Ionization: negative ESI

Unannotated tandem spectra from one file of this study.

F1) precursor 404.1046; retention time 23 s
moz = [61.9881, 404.1044]
rel_int = [1000, 53]

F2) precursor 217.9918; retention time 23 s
moz = [115.0037, 133.0143, 168.0335]
rel_int = [160, 1000, 113]

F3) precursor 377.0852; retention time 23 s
moz = [168.0334, 169.0367, 170.0291, 181.9470, 244.0671, 245.0447, 245.0705, 377.0853]
rel_int = [806, 33, 37, 818, 1000, 372, 54, 923]

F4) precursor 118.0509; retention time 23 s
moz = [118.0510]
rel_int = [1000]

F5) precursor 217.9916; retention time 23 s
moz = [96.9695, 217.9916]
rel_int = [1000, 213]

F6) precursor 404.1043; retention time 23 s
moz = [129.0194, 133.0142, 134.0176, 168.0335, 245.0448, 377.0854, 378.0891, 379.0821, 404.1044]
rel_int = [23, 1000, 44, 157, 180, 289, 41, 88, 816]

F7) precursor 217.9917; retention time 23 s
moz = [71.0136, 115.0037, 133.0143, 168.0336]
rel_int = [136, 510, 1000, 93]

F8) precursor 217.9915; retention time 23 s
moz = [115.0037, 133.0144, 138.0284, 160.0617, 168.0336]
rel_int = [131, 1000, 46, 38, 160]

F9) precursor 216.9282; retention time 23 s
moz = [96.9694, 216.9282]
rel_int = [1000, 138]

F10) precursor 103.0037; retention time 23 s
moz = [96.9695, 103.0037]
rel_int = [1000, 385]

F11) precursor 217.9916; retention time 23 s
moz = [115.0037, 133.0143, 168.0337]
rel_int = [149, 1000, 124]

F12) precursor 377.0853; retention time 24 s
moz = [61.9880, 146.9664, 377.0854]
rel_int = [350, 192, 1000]
